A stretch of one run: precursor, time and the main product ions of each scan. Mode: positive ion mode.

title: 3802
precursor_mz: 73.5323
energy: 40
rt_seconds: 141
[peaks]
55.0548   84
56.0499   8
56.0582   9
61.0109   13
62.0244   39
62.5252   7
63.0231   5
71.0295   100
71.5304   16
72.0282   9

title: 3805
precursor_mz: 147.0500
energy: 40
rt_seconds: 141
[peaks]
84.0451   90
86.9924   74
91.0541   77
105.0703   100
108.0869   66

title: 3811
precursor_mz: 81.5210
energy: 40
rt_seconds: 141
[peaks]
62.0243   46
71.0295   100
79.0546   7

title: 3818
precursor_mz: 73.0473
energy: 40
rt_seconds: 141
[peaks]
55.0185   5
55.0547   80
56.0501   8
56.0583   7
61.0111   11
62.0243   36
62.9902   4
71.0295   100
71.5299   11
73.0473   62

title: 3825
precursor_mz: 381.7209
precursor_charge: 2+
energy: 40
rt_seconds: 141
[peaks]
70.0656   44
71.0614   10
84.0442   11
84.0815   16
120.0811   31
319.8391   10
324.6997   12
373.2106   21
381.7208   100

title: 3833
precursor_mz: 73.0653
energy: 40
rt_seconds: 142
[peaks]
55.0183   4
55.0548   77
56.0499   8
56.0581   6
61.0109   17
62.0244   29
62.9901   5
71.0295   100
71.5302   12
73.0653   37

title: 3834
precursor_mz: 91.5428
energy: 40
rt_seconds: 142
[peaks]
56.9651   8
62.0241   8
65.0391   30
71.0293   17
72.9373   15
73.0472   100
74.0471   5
82.0141   15

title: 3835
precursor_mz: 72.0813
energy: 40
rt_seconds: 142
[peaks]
55.0182   4
55.0548   100
57.0579   13
61.0108   9
72.0812   65

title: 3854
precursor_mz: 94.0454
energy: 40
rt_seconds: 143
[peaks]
62.0243   39
63.0230   5
67.0547   4
71.0295   100
72.0282   12
80.0343   4
82.0142   6

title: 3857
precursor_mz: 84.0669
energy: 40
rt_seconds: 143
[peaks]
53.0029   4
56.0502   10
63.0230   36
67.0548   3
72.0282   100
81.0342   4

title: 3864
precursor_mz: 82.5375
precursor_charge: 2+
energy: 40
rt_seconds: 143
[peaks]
55.0548   7
62.0243   45
62.5250   8
63.0230   5
71.0295   100
71.5301   18
72.0282   13
80.0348   4
100.0245   12

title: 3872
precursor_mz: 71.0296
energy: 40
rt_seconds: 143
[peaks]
53.0028   7
53.0396   5
55.0548   100
57.0579   26
62.0243   34
62.5251   5
63.0229   5
71.0296   93

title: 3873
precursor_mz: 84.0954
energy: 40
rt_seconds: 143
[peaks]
53.0030   4
56.0502   9
56.9656   3
63.0231   33
72.0283   100
81.0340   4

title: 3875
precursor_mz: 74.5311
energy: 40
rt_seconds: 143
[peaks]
56.0499   38
56.0583   26
56.9651   33
57.0342   72
58.0295   15
62.5251   42
63.0229   36
71.0293   15
71.5301   100
72.0281   86

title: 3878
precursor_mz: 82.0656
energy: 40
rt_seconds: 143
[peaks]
55.0548   6
62.0243   46
71.0295   100
80.0348   4

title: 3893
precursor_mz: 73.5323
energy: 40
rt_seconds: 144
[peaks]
55.0548   65
56.0501   9
56.0580   6
61.0109   12
62.0243   41
62.5247   4
63.0231   4
71.0295   100
71.5305   16
72.0281   12

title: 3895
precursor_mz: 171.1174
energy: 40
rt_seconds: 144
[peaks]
69.9832   5
70.9801   5
87.9939   7
88.9902   7
106.0042   6
107.0009   5
124.1057   17
125.1120   100
126.1152   8
171.1174   6

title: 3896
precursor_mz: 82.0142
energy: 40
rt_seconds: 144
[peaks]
55.0548   6
62.0243   49
71.0295   100
80.0346   4
82.0141   12

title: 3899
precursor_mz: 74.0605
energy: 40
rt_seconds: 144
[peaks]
56.0500   5
56.9653   3
57.0342   6
62.0243   17
62.5249   3
63.0230   4
71.0295   41
71.5303   7
72.0282   7
74.0604   100

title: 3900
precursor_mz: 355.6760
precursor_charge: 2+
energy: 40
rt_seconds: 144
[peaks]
70.0656   100
73.0470   26
91.0579   17
110.0715   79
136.0615   35
141.1013   15
285.0080   16
320.1575   66
320.6594   21
355.6758   17

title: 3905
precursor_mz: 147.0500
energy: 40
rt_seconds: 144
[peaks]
68.9829   58
84.0441   73
91.0544   100
105.0036   79
105.0700   95
119.0855   62

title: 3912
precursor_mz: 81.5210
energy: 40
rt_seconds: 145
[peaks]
62.0243   45
71.0295   100
79.0545   5

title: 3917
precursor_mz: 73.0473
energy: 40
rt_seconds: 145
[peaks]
55.0184   4
55.0548   77
56.0504   9
56.0583   6
61.0108   17
62.0243   39
62.5248   6
71.0295   100
71.5301   13
73.0472   66

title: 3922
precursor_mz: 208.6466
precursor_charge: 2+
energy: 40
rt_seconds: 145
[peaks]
70.0656   37
72.0812   82
84.0813   37
86.0965   68
107.0490   27
129.1024   82
130.0862   27
147.1122   35
149.0593   100
156.9753   21

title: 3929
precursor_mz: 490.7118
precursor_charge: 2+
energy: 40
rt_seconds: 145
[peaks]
70.0655   20
120.0807   100
121.0842   9
127.0502   6
133.0607   12
177.1019   64
205.0965   23
490.7081   9
604.2746   7
776.3148   8

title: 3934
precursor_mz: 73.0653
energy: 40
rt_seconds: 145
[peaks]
55.0548   68
56.0502   8
56.0580   7
57.0340   5
61.0108   14
62.0243   36
62.5254   5
71.0295   100
71.5304   12
73.0651   31

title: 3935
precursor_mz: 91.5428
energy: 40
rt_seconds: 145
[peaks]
56.9652   10
65.0391   40
71.0294   12
72.9374   18
73.0472   100
74.0466   4
82.0140   22

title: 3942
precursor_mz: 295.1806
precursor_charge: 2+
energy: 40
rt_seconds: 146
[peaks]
70.0654   27
72.0812   86
84.0811   32
120.0803   20
130.0853   15
142.0859   24
159.1121   23
187.1074   100
375.2608   92
376.2625   20

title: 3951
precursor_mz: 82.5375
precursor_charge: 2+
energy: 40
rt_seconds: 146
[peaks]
55.0547   9
62.0243   41
62.5250   7
63.0229   5
71.0295   100
71.5301   18
72.0282   14
80.0346   3
100.0244   11

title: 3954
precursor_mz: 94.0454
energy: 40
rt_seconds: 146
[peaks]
62.0243   42
63.0231   5
67.0545   5
71.0295   100
72.0282   13
80.0349   4
82.0142   7

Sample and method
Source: Homo sapiens
MS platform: Thermo Q Exactive HF-X Orbitrap
Study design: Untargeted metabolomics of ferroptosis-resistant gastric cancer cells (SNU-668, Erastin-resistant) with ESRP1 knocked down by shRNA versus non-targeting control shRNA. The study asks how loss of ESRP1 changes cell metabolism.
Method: positive ion mode
Material: gastric cancer cells
Strain: SNU-668 Erastin-resistant
Genotype: non-targeting control shRNA
Sample: chromatography: Reversed phase; ACQUITY UPLC HSS T3 (100 x 2.1 mm, 1.8 µm)
Project: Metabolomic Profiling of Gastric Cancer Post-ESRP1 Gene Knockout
